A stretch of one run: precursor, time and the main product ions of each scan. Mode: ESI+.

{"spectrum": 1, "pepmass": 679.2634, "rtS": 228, "mz_values": [365.1364,337.1049,366.1407,338.1038,540.0363], "intensity_values": [100,79,33,12,4]}

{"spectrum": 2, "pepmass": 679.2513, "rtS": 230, "mz_values": [365.1346,337.1048,366.1357,338.1035,604.1375,339.1040,367.1468,398.9644,544.9744,623.6802], "intensity_values": [100,77,24,15,7,6,5,5,5,4]}

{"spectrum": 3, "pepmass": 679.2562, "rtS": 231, "mz_values": [365.1363,337.1049,366.1412,338.1105,244.9550], "intensity_values": [100,48,19,11,4]}

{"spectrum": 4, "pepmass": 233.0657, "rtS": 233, "mz_values": [218.1289,209.0664,209.0439,213.0759,178.9974,216.0190,105.0233,215.0213], "intensity_values": [100,91,88,88,82,73,70,70]}

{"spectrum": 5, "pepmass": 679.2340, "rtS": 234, "mz_values": [365.1364,337.1033,366.1378,338.1074,367.1425], "intensity_values": [100,43,25,6,4]}

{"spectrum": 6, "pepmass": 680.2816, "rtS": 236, "mz_values": [365.1352,337.1047,366.1396,338.1064], "intensity_values": [100,42,25,8]}

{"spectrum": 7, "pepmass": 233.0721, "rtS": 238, "mz_values": [163.0708,214.0691,209.0624,211.9379,105.0341,137.0568,160.9846,117.9939,218.0616], "intensity_values": [100,77,72,60,56,56,49,47,47]}

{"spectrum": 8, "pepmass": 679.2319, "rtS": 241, "mz_values": [365.1353,337.1037,366.1411,338.1062], "intensity_values": [100,48,15,15]}

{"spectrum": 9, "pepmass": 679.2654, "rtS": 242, "mz_values": [365.1359,337.1047,366.1367,338.1038,365.1846], "intensity_values": [100,52,30,17,7]}

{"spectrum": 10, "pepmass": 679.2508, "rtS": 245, "mz_values": [365.1365,337.1040,366.1415,338.1063], "intensity_values": [100,47,25,11]}

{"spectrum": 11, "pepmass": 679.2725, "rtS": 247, "mz_values": [365.1342,337.1046,366.1355,338.1091,367.1350,339.1050], "intensity_values": [100,45,35,5,5,4]}

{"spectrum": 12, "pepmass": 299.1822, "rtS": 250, "mz_values": [299.1841,253.1779,259.0810,119.0776,279.1587,294.9576,100.0330,195.1317,270.8869], "intensity_values": [100,12,5,5,5,5,5,4,4]}

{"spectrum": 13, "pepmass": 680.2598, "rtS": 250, "mz_values": [365.1346,337.1037,366.1383,338.1100,365.0718], "intensity_values": [100,43,14,8,5]}

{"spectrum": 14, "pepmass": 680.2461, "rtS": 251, "mz_values": [365.1349,337.1025,366.1434,338.1055,367.1416], "intensity_values": [100,68,22,11,7]}

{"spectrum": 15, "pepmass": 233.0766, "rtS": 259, "mz_values": [233.0767,215.0219,209.0621,175.1466,226.9330,187.0949,197.0049], "intensity_values": [100,10,8,6,6,5,5]}

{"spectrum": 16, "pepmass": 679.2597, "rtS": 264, "mz_values": [365.1363,337.1040,366.1392,367.1494,338.1019], "intensity_values": [100,49,25,6,6]}

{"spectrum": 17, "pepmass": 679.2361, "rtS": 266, "mz_values": [365.1347,337.1042,366.1381,338.1021], "intensity_values": [100,71,34,8]}

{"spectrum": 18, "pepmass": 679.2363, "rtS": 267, "mz_values": [365.1372,337.1034,366.1386,338.1038,654.5042], "intensity_values": [100,40,28,10,4]}

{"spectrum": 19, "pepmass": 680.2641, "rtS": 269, "mz_values": [365.1346,337.1035,366.1425,338.1065], "intensity_values": [100,45,24,14]}

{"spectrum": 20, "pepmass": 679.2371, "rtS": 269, "mz_values": [365.1358,337.1041,366.1376,338.1136], "intensity_values": [100,57,25,6]}

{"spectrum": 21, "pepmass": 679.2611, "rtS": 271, "mz_values": [365.1347,337.1025,366.1414,338.1072,367.1377,676.4163], "intensity_values": [100,44,19,12,6,4]}

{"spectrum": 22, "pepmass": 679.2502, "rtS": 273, "mz_values": [365.1367,337.1033,366.1387,338.1060,367.1357], "intensity_values": [100,48,20,16,7]}

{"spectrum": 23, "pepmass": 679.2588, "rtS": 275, "mz_values": [365.1347,337.1060,366.1363,338.1111], "intensity_values": [100,47,24,20]}

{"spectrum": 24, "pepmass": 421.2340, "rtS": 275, "mz_values": [421.2363,321.1436,180.9838,365.1271,182.0084,390.6551,338.1126,105.0365,227.2297,237.0619,323.0600,199.0013,392.0856,115.9544], "intensity_values": [100,32,19,15,11,11,8,7,7,7,7,6,6,6]}

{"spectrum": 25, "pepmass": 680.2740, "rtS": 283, "mz_values": [365.1367,337.1050,366.1354,338.1032], "intensity_values": [100,59,28,7]}

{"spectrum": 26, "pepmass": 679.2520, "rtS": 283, "mz_values": [365.1340,337.1036,366.1382,338.1058], "intensity_values": [100,62,26,12]}

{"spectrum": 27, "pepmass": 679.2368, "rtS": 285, "mz_values": [365.1360,337.1041,366.1394,338.1119], "intensity_values": [100,52,20,6]}

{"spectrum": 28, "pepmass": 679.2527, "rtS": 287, "mz_values": [365.1353,337.1046,366.1379,338.1071], "intensity_values": [100,39,19,11]}

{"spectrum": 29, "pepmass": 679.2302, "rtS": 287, "mz_values": [365.1359,337.1043,366.1428,338.1056], "intensity_values": [100,40,17,7]}

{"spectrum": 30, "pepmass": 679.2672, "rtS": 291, "mz_values": [365.1339,337.1037,366.1392], "intensity_values": [100,45,30]}

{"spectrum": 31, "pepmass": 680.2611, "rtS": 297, "mz_values": [365.1332,337.1043,338.1084,366.1385,367.1378], "intensity_values": [100,43,15,11,6]}

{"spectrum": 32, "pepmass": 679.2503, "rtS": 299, "mz_values": [365.1357,337.1026,366.1372,338.1015], "intensity_values": [100,74,33,11]}

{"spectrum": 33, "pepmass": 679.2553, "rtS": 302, "mz_values": [365.1359,337.1039,366.1383,338.1083,367.1417], "intensity_values": [100,52,20,11,5]}

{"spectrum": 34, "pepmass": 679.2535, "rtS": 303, "mz_values": [365.1359,337.1038,366.1392,338.1103], "intensity_values": [100,63,23,13]}

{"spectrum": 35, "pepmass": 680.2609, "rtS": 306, "mz_values": [365.1350,337.1042,366.1375,338.1046], "intensity_values": [100,47,18,8]}

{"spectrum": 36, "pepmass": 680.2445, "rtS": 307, "mz_values": [365.1347,337.1033,366.1415,338.1047], "intensity_values": [100,55,23,10]}

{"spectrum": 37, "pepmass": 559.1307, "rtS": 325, "mz_values": [559.1297,223.0593,373.0991,371.0965,357.0675,225.0612,299.0706,374.0987,365.1350,209.0261,505.5599,306.0461,287.0036,225.0370], "intensity_values": [100,3,3,3,3,2,2,2,2,2,2,2,2,1]}

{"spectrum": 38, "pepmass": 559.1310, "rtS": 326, "mz_values": [559.1292,372.1043,356.0693,223.0634,357.0656,224.0598,452.8402,207.1193,191.1158,299.0828,374.0970,334.9536,225.0668,267.9998], "intensity_values": [100,4,4,3,3,3,3,2,2,2,2,2,2,2]}

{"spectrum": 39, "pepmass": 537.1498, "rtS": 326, "mz_values": [371.1038,223.0611,355.0689,285.0102,372.1021,356.0634,299.0623,357.0676,225.0478,234.0132,267.0054,297.0919,373.0786,198.2316], "intensity_values": [100,84,72,45,43,28,21,19,18,13,13,10,10,9]}

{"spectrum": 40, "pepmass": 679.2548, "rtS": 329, "mz_values": [365.1362,337.1049,366.1382,338.1114], "intensity_values": [100,50,26,10]}

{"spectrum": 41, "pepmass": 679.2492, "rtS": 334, "mz_values": [365.1357,337.1037,366.1396,338.1054], "intensity_values": [100,52,21,10]}

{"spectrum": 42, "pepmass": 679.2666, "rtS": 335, "mz_values": [365.1355,337.1047,366.1395,338.1088], "intensity_values": [100,44,26,12]}

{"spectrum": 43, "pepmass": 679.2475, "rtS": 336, "mz_values": [365.1354,337.1031,366.1362,338.1042,367.1411], "intensity_values": [100,46,16,7,6]}

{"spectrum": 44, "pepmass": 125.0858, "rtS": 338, "mz_values": [115.9574,116.9638,83.0476,102.9440], "intensity_values": [100,31,25,25]}

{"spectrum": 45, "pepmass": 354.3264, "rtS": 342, "mz_values": [331.3011,354.3232,313.2895,332.3050,131.0859,349.3149,314.2990,129.0731,121.0660,137.0512,147.0849,244.1099,95.0091,163.0204], "intensity_values": [100,74,52,19,16,12,11,10,9,8,8,7,7,6]}

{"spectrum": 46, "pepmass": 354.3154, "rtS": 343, "mz_values": [331.3037,354.3124,131.0821,332.3049,117.0633,313.2932,333.3043,147.0767,239.2257,247.2321,311.0789,93.0277,101.0366,114.0662], "intensity_values": [100,47,28,24,16,13,10,9,9,9,9,7,7,7]}

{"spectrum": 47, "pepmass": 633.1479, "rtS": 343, "mz_values": [633.1481,357.0664,337.1092,175.1246,631.2210,225.0852,374.1005,207.0078,360.0419,117.0826,233.0730,365.1393,266.1797,322.1743], "intensity_values": [100,13,9,7,6,6,5,5,5,5,5,5,4,4]}

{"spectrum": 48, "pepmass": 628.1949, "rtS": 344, "mz_values": [371.1031,355.0659,372.1012,356.0714,223.0590,373.1003,625.0480,357.0643,285.0052,281.0479,445.1219,286.0121,224.0625,299.0771], "intensity_values": [100,83,78,72,58,41,33,32,29,26,26,23,23,19]}

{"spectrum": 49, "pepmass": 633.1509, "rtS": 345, "mz_values": [633.1495,373.0958,447.1165,223.0607,301.0659,357.0691,439.3075,337.1086,184.0739,448.1414,336.3450,359.0295,224.0478,449.1158], "intensity_values": [100,11,9,9,6,6,5,5,4,4,4,4,4,4]}

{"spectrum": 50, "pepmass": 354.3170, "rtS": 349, "mz_values": [331.3028,354.3181,313.2896,332.3028,295.2794,99.0574,147.0827,77.9992,314.2942,95.0086,131.0868,77.0134,223.0439,121.0701], "intensity_values": [100,69,47,34,13,12,10,10,10,8,8,6,6,5]}

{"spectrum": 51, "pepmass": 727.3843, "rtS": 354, "mz_values": [337.1016,175.1245,233.1688,166.1239,117.0859,108.0784,338.1094,118.0894,137.1028,157.1223,369.2480,115.0704,514.3657,254.1885], "intensity_values": [100,29,24,21,20,17,17,15,14,14,14,14,12,11]}

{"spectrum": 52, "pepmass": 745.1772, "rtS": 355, "mz_values": [745.1777,137.1019,233.1763,365.1317,349.2556,743.1741,175.1320,157.1230,243.1547,409.7680,184.0949,215.1658,603.9055,267.1486], "intensity_values": [100,12,10,10,9,9,8,8,8,7,7,7,7,6]}

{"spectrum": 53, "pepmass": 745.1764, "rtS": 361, "mz_values": [745.1787,117.0872,273.1933,325.2210,583.3845,337.1060,338.1013,583.8878,175.1314,301.0612,467.2917,591.0435,620.1411,355.0697], "intensity_values": [100,23,21,20,20,17,16,13,12,12,12,12,12,12]}

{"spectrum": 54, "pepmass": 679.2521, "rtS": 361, "mz_values": [365.1346,337.1030,366.1375,338.1041], "intensity_values": [100,51,29,8]}

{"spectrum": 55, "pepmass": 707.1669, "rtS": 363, "mz_values": [365.1343,707.1716,366.1388,446.1133,356.0713,337.1048,371.2397,355.0672,301.0464,373.1124,372.0930,366.2722,239.1509,280.1618], "intensity_values": [100,71,27,9,8,6,5,5,5,5,4,4,4,4]}

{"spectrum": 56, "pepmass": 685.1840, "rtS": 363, "mz_values": [371.0994,355.0711,299.0609,223.0661,359.0269,429.0897,445.1147,446.1123,360.0290,430.0912,431.0893,366.1409,372.1042,356.0682], "intensity_values": [100,97,56,54,54,41,37,37,31,30,29,26,24,22]}

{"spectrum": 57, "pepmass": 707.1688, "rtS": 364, "mz_values": [707.1664,365.1348,366.1407,373.1022,371.1016,431.0860,175.1344,447.1235,372.0984,374.0916,356.0712,299.0560,357.0702,224.0633], "intensity_values": [100,89,23,11,11,9,7,7,6,6,5,4,4,4]}

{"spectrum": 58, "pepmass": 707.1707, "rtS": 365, "mz_values": [365.1350,707.1671,366.1371,373.1021,367.1411,337.1026], "intensity_values": [100,22,19,5,4,4]}

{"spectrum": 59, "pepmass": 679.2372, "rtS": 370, "mz_values": [365.1357,337.1032,366.1386,338.1083], "intensity_values": [100,39,23,7]}

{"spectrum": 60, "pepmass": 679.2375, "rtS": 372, "mz_values": [365.1341,337.1031,366.1386,338.1069,367.1431], "intensity_values": [100,57,30,12,5]}

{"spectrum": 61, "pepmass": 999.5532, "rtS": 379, "mz_values": [337.1035,685.4426,338.1095,686.4477], "intensity_values": [100,22,14,8]}

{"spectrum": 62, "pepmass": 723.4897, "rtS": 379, "mz_values": [663.4536,607.3906,664.4581,685.4347,551.3284,495.2659,608.3980,117.0874,665.4605,552.3437,686.4367,137.1032,175.1301,496.2656], "intensity_values": [100,47,40,30,24,22,15,11,11,8,7,7,7,7]}

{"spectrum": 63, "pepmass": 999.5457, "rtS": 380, "mz_values": [337.1045,338.1064,685.4346,686.4442,687.4537], "intensity_values": [100,18,16,7,4]}

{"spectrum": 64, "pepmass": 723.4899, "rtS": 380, "mz_values": [663.4550,664.4575,607.3934,551.3289,685.4373,665.4600,495.2668,608.3958,175.1289,439.2006,686.4371,117.0843,552.3329,496.2719], "intensity_values": [100,38,29,23,20,13,13,12,8,8,8,7,5,5]}

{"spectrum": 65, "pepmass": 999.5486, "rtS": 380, "mz_values": [337.1045,338.1047,685.4366,686.4355,339.1104], "intensity_values": [100,30,15,10,4]}

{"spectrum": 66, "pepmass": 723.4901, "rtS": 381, "mz_values": [663.4542,664.4568,607.3901,685.4339,551.3303,495.2652,608.3938,552.3319,665.4613,686.4426,439.2028], "intensity_values": [100,39,25,23,17,15,10,9,9,7,6]}

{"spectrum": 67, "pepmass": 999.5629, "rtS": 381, "mz_values": [337.1034,685.4365,338.1055,339.1100,686.4384], "intensity_values": [100,25,20,6,6]}

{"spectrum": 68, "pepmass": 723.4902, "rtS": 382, "mz_values": [663.4540,664.4567,607.3895,685.4348,551.3262,495.2639,608.3939,665.4603,686.4387,552.3325,496.2676,439.2012,117.0867,175.1281], "intensity_values": [100,51,31,23,21,12,11,10,8,7,6,6,5,5]}

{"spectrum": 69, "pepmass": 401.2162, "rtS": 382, "mz_values": [399.3058,352.6787,353.1778,353.6776,360.1974,389.7039,163.0779,387.0025,399.3432,328.9871,129.0099,326.6588,338.0013,307.9737], "intensity_values": [100,63,47,27,23,21,19,19,16,13,11,11,10,9]}

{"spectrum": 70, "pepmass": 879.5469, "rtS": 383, "mz_values": [217.1041,218.1022,117.0861,822.5667,216.1414,175.1297,822.8953,233.1783,215.1271,861.9522,166.1226,215.8947,108.0777,213.1018], "intensity_values": [100,13,12,8,7,7,5,5,5,5,5,5,4,4]}

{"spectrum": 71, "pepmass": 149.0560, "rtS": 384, "mz_values": [149.0547,105.0284,121.0214,147.0516,107.0503,116.9661], "intensity_values": [100,12,5,4,4,3]}

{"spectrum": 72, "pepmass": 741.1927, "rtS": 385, "mz_values": [299.0612,355.0676,157.1200,503.1166,359.0305,429.0864,175.1305,360.0313,300.0648,281.0516,239.0914,504.1092,117.0831,301.0614], "intensity_values": [100,45,40,39,38,37,36,36,31,29,27,26,26,25]}

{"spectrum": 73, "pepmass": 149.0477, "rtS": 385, "mz_values": [105.0261,116.9671,136.9727,132.0960,89.0545,131.0849], "intensity_values": [100,56,44,39,32,29]}

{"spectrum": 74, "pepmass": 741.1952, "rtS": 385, "mz_values": [299.0611,503.1073,429.0873,504.1062,300.0620,281.0502,167.0523,355.0707,359.0291,239.0908,505.1066,430.0867,415.0362,149.0422], "intensity_values": [100,51,45,39,32,25,24,24,23,23,22,20,16,14]}

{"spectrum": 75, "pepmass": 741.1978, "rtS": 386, "mz_values": [299.0626,429.0888,359.0290,503.1105,430.0904,504.1110,505.1069,355.0654,415.0349,506.1054,239.0906,300.0641,356.0637,175.1312], "intensity_values": [100,44,42,39,38,30,27,25,22,22,20,20,19,18]}

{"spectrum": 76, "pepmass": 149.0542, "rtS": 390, "mz_values": [149.0575,105.0282,135.0213], "intensity_values": [100,12,6]}

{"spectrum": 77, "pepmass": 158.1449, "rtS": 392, "mz_values": [158.1487,148.9623,115.9567,126.9669,102.0819,133.9705], "intensity_values": [100,13,11,6,6,6]}

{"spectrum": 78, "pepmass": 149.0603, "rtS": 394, "mz_values": [105.0284,89.0527], "intensity_values": [100,64]}

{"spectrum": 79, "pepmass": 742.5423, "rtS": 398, "mz_values": [117.0854,233.1765,175.1284,99.0746,166.1243,291.2168,115.0704,87.0391,157.1201,599.4359,349.2669,215.1666,101.0882,204.1556], "intensity_values": [100,55,52,41,39,38,29,26,20,19,18,15,14,14]}

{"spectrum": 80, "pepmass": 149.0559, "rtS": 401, "mz_values": [149.0561,105.0270,116.9695], "intensity_values": [100,11,7]}

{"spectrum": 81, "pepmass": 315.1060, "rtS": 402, "mz_values": [149.0552,150.0602,217.1498,244.8770], "intensity_values": [100,14,5,5]}

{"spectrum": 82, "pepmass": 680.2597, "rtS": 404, "mz_values": [365.1346,337.1036,366.1379,338.1049], "intensity_values": [100,46,19,5]}

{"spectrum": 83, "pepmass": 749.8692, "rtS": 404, "mz_values": [117.0863,175.1295,166.1252,233.1732,101.0892,159.1365,195.8013,115.0731,317.8987,137.1007,215.1441,157.1200,447.2999,564.3958], "intensity_values": [100,95,55,50,49,30,29,28,28,26,23,22,21,18]}

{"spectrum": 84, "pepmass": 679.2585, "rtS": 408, "mz_values": [365.1362,337.1032,366.1382,338.1084], "intensity_values": [100,51,26,11]}

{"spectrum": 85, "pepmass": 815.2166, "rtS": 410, "mz_values": [355.0668,299.0594,356.0687,239.0934,115.0706,357.0668,415.0322,375.0759,503.1115,175.1289,359.0267,222.0829,373.0830,429.0915], "intensity_values": [100,62,62,38,26,26,21,19,18,17,17,17,16,16]}

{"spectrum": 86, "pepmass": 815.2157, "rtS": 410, "mz_values": [355.0695,504.1045,503.1102,291.2186,356.0667,239.0920,467.3168,577.1302,359.0293,233.1757,175.1258,117.0848,357.0720,299.0718], "intensity_values": [100,21,17,17,17,16,15,15,14,13,13,12,12,11]}

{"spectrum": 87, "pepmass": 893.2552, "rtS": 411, "mz_values": [355.0698,371.1025,445.1235,429.0818,357.0646,815.2135,299.0606,446.1234,578.1281,360.0305,297.0878,239.0935,503.1012,281.0524], "intensity_values": [100,58,30,30,28,23,22,18,18,18,18,17,16,14]}

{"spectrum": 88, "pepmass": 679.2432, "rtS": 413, "mz_values": [365.1355,337.1037,366.1378,338.1075,367.1446], "intensity_values": [100,50,28,13,6]}

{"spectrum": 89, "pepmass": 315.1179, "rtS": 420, "mz_values": [149.0562,150.0593,105.0271,152.9509,257.1309,307.9667,99.1071,313.3737,144.1098,169.0827,268.1418,162.9780,279.1958,239.1541], "intensity_values": [100,22,20,9,8,7,7,7,6,6,6,5,5,5]}

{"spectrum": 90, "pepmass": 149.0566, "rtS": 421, "mz_values": [149.0542,105.0283,89.0520,106.0318], "intensity_values": [100,6,6,6]}

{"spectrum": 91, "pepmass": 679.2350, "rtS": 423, "mz_values": [365.1356,337.1044,366.1404,338.1076], "intensity_values": [100,46,21,9]}

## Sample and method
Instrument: maXis
Sample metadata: run type: blank
Title: DrugMetabolism
Accession: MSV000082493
